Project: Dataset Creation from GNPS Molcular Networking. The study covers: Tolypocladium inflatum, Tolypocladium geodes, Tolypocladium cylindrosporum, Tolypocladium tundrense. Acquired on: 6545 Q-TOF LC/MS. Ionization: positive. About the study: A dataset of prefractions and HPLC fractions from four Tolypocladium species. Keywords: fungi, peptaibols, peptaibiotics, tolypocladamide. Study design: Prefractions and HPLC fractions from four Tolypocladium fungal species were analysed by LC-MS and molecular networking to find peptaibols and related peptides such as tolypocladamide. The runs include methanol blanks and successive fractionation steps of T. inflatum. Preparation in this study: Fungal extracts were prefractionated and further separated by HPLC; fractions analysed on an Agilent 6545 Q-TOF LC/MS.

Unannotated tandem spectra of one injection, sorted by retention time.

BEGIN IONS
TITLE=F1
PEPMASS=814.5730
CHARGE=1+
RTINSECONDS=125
171.148 21
187.141 61
204.173 33
215.136 75
216.140 12
328.225 23
329.222 37
413.279 50
511.309 53
527.359 100
611.416 40
634.079 17
772.579 46
814.573 58
END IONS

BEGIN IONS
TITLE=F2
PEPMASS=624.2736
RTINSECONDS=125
564.219 26
592.253 13
606.264 13
624.276 100
END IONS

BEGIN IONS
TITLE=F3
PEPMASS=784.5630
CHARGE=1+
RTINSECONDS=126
215.111 16
328.219 2
526.316 5
682.712 3
740.856 8
759.451 6
784.562 100
END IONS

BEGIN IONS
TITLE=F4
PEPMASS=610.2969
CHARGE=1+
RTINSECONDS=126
217.087 1
455.883 11
476.662 8
526.723 14
565.840 2
610.298 100
END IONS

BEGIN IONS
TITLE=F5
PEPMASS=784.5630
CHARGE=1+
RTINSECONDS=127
174.158 63
187.140 36
285.196 28
328.221 58
329.222 44
427.278 23
441.273 23
441.305 50
442.306 61
508.351 28
526.358 68
527.364 23
740.507 24
784.565 100
END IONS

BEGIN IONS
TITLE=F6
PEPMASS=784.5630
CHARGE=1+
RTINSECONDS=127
87.098 13
102.089 53
112.074 31
129.104 16
134.018 13
187.143 52
199.181 15
215.138 100
216.138 20
259.209 14
284.201 19
302.198 22
328.222 41
329.219 14
END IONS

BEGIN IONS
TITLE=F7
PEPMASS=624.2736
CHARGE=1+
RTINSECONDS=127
543.240 10
557.818 26
592.242 17
593.248 26
595.294 32
624.282 100
END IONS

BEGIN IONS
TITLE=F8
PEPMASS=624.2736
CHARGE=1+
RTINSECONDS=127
86.096 100
240.108 6
262.104 26
307.186 24
309.177 22
312.228 31
320.161 26
322.168 30
382.913 7
592.254 24
593.256 44
608.270 40
609.275 30
624.273 59
END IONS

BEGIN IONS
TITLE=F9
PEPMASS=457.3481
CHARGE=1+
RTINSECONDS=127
115.088 24
125.058 21
298.822 8
323.233 10
347.839 15
392.090 5
412.294 6
416.806 1
439.265 13
442.800 11
457.348 100
END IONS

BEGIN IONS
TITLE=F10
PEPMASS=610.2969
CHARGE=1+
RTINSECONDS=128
124.085 18
481.305 7
526.730 3
543.725 12
544.755 16
564.699 6
591.547 18
592.279 6
602.373 41
610.300 100
END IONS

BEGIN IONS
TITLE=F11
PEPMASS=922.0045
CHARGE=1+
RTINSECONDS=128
718.234 9
753.165 9
883.990 12
901.608 3
922.001 100
END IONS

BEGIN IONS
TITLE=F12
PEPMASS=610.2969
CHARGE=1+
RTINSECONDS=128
87.102 2
329.222 6
339.170 6
360.663 17
370.932 8
382.224 5
422.819 6
475.265 10
476.787 9
503.239 11
508.343 3
593.286 7
610.297 100
END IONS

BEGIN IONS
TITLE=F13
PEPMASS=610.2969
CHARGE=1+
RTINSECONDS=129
245.137 5
282.186 7
289.135 8
324.159 10
357.253 20
417.273 8
481.227 13
544.319 9
592.290 5
595.302 5
604.221 4
610.296 100
END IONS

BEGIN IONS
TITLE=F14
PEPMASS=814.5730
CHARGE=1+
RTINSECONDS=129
89.279 5
97.721 54
204.168 11
753.506 8
814.573 100
END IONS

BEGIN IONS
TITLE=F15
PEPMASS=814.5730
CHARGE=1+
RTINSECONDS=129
58.064 100
112.073 28
198.096 94
214.156 45
215.138 85
216.141 38
325.222 88
328.239 36
367.237 61
417.157 18
438.176 29
454.201 41
642.328 39
807.139 21
END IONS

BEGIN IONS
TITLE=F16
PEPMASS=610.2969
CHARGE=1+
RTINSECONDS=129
508.350 6
522.758 11
543.240 5
555.694 20
592.287 3
610.296 100
END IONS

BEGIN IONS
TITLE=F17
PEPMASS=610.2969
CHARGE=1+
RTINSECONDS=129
295.161 5
305.035 9
383.124 17
432.238 8
593.290 11
610.295 100
END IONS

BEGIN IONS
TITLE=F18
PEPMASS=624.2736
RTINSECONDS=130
290.092 19
429.209 10
479.789 8
482.336 19
558.736 9
566.692 18
606.718 7
608.276 13
624.273 100
END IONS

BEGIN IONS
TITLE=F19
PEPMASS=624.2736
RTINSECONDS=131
271.118 12
486.220 7
494.215 14
506.208 12
521.232 11
522.235 11
525.423 2
549.235 3
588.260 7
608.283 8
609.289 7
610.303 10
610.361 4
624.276 100
END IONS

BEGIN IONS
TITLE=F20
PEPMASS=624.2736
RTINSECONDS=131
148.004 100
264.109 20
607.273 13
624.270 31
END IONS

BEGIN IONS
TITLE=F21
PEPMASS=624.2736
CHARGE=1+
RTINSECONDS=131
556.144 3
580.724 16
582.284 15
583.186 5
624.274 100
END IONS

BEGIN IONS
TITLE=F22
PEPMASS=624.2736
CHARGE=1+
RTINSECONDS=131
157.107 31
283.200 14
338.128 17
378.796 5
448.177 6
470.276 10
470.300 4
473.348 5
520.226 13
564.220 6
608.276 6
609.283 13
610.287 9
624.275 100
END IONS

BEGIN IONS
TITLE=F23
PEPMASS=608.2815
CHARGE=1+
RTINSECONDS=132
70.064 84
509.230 37
608.281 100
END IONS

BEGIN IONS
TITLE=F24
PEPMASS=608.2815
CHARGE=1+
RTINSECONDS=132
58.064 100
238.145 40
247.163 53
324.861 38
330.774 38
352.135 57
409.153 57
463.260 15
504.231 47
517.744 41
548.288 60
550.235 23
592.279 14
608.276 56
END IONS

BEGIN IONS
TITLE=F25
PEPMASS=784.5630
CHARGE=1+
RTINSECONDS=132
187.141 4
630.729 3
784.564 100
END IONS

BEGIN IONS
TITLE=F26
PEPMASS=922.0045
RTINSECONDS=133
626.506 6
797.739 7
922.008 100
END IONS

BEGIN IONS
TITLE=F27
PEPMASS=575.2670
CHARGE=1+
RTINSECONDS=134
349.184 24
419.027 5
462.807 6
530.765 4
575.265 100
END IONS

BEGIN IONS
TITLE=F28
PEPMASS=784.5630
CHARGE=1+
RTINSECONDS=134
58.064 35
174.158 75
199.145 16
215.137 79
227.176 43
369.253 24
413.273 29
441.308 50
526.361 26
527.356 15
597.397 23
634.067 14
740.509 17
784.561 100
END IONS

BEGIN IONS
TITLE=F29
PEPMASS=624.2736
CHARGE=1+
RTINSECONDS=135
218.103 5
496.744 5
541.369 3
559.740 4
564.205 6
592.253 7
610.294 2
624.275 100
END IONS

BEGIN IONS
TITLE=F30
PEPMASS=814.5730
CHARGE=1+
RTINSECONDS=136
58.065 59
187.102 55
187.140 79
328.222 99
441.303 100
473.275 62
498.370 30
526.361 21
606.865 90
667.638 21
741.743 18
742.503 28
787.263 57
814.567 84
END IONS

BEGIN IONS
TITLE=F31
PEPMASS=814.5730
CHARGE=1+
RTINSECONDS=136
102.091 21
115.085 68
116.107 19
187.144 16
204.173 51
215.137 100
289.217 13
313.217 15
328.219 28
329.221 26
330.224 11
542.858 9
609.022 11
658.617 12
END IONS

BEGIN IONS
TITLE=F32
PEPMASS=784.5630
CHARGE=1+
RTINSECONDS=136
86.096 54
187.142 13
215.138 58
283.198 23
312.228 17
328.222 49
329.221 16
413.277 24
441.299 44
463.332 11
498.371 12
526.360 37
594.404 10
784.559 100
END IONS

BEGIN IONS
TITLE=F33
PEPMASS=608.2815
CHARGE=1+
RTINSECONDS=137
312.228 14
551.246 3
566.162 4
587.822 14
608.280 100
END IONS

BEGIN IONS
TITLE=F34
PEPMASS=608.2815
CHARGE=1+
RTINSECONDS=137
86.096 62
98.061 24
160.897 77
160.913 20
325.242 45
437.252 36
504.229 35
546.078 59
608.277 100
END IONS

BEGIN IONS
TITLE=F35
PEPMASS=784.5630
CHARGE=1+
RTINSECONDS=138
174.156 23
215.138 89
259.208 31
328.221 33
329.225 20
441.308 17
442.303 19
498.317 15
508.344 17
509.347 22
526.363 58
539.175 15
590.265 18
784.562 100
END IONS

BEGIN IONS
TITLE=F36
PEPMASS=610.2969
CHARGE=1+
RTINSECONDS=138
355.110 3
458.736 4
549.792 11
610.296 100
END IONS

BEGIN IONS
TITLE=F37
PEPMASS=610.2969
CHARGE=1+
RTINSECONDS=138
84.082 31
162.089 26
170.128 32
210.159 48
213.107 56
222.901 18
307.090 9
478.725 25
510.271 16
610.296 100
END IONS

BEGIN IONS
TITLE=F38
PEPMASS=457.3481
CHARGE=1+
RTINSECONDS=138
112.073 26
133.083 35
372.729 46
412.288 13
413.291 2
438.931 8
457.346 100
END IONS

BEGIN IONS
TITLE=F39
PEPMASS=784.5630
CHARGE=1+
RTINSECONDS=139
539.358 2
612.844 2
715.844 8
738.670 2
784.562 100
END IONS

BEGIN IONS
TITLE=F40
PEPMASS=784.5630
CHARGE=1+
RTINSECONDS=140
102.090 32
283.140 24
328.223 66
329.228 13
369.283 15
397.272 24
398.277 14
413.273 34
428.281 12
441.305 22
442.316 19
483.337 19
526.357 44
784.563 100
END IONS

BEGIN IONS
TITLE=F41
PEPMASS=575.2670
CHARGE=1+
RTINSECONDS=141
268.133 3
393.168 7
419.192 4
458.222 3
508.668 1
561.199 4
575.269 100
END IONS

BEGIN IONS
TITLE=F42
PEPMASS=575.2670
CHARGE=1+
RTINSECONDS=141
194.078 8
250.115 15
268.123 21
294.101 23
307.140 13
337.146 100
338.150 10
363.123 27
375.162 7
393.171 18
414.786 6
419.189 6
559.238 8
575.265 66
END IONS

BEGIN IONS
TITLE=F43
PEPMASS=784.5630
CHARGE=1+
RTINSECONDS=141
187.140 7
187.156 1
199.145 6
313.025 3
527.360 9
591.413 9
682.437 4
682.481 2
701.807 3
739.503 7
742.775 2
784.563 100
END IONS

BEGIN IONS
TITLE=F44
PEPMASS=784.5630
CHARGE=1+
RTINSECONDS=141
86.095 48
157.132 67
215.141 54
259.213 27
312.224 34
328.222 32
340.216 33
414.277 25
441.307 28
442.308 52
482.332 30
508.351 26
526.364 49
784.567 100
END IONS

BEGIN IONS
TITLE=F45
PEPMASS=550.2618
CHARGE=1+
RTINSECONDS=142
82.943 36
234.125 10
294.155 25
451.126 78
452.245 6
528.166 6
550.259 100
END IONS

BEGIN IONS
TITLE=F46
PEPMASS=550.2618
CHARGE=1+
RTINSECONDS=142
57.068 42
86.058 100
310.149 51
362.164 23
414.197 15
447.220 11
461.232 10
478.238 13
479.243 21
486.228 31
488.367 9
508.309 36
522.269 43
550.258 32
END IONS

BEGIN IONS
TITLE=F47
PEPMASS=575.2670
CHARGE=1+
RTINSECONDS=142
337.144 1
376.146 3
517.290 2
575.266 100
END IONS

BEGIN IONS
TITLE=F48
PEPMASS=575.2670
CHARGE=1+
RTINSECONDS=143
218.186 23
233.090 26
251.098 25
294.107 22
306.139 25
335.807 26
337.144 21
338.148 24
363.130 17
364.129 35
375.159 68
393.171 39
394.171 13
575.262 100
END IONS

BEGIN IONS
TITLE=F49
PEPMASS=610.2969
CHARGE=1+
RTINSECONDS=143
270.109 1
271.112 3
281.154 1
295.130 5
503.270 3
580.735 5
581.252 2
610.295 100
END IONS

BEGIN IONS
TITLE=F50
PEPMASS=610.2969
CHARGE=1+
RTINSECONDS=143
270.109 15
324.822 4
406.154 6
515.773 2
610.298 100
END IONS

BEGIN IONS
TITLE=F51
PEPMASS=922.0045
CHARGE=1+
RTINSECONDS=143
284.990 10
503.945 11
777.203 2
857.557 12
877.512 6
881.294 3
922.009 100
END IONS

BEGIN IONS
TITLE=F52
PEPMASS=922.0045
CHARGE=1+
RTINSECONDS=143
92.028 20
95.009 30
297.935 23
432.007 7
433.941 28
594.218 25
677.968 10
678.981 4
789.979 20
790.997 11
792.005 8
922.008 100
END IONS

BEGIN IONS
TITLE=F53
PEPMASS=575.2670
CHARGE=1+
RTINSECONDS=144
89.062 5
141.135 7
337.150 1
507.963 13
575.266 100
END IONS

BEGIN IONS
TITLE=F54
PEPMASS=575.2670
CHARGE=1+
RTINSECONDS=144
180.063 30
194.078 17
251.103 38
269.127 35
320.112 20
329.766 18
337.145 90
363.124 84
365.145 22
376.164 22
393.175 38
455.196 39
505.159 27
575.263 100
END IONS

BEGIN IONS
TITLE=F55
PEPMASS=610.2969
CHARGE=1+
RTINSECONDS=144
386.000 5
467.793 7
514.714 7
551.311 4
593.403 2
610.296 100
END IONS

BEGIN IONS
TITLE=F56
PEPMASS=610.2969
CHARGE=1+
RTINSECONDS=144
297.209 10
350.223 17
369.043 14
372.862 15
498.704 8
519.711 8
524.248 11
528.324 14
578.356 25
592.286 6
593.571 4
610.297 100
END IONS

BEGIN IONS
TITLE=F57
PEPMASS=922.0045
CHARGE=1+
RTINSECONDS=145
834.351 13
875.501 2
922.005 100
END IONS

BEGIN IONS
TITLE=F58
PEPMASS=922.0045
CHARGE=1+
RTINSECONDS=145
127.038 26
379.949 5
567.297 7
789.997 1
790.992 8
922.011 100
END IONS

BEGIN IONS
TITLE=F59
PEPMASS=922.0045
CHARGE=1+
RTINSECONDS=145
229.924 34
248.915 17
341.935 28
342.916 16
411.939 14
431.944 15
545.955 28
546.947 27
565.957 20
636.950 10
677.970 16
789.982 36
901.994 9
922.005 100
END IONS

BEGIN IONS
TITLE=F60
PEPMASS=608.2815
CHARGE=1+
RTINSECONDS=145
474.775 8
474.811 3
551.764 1
592.287 9
608.281 100
END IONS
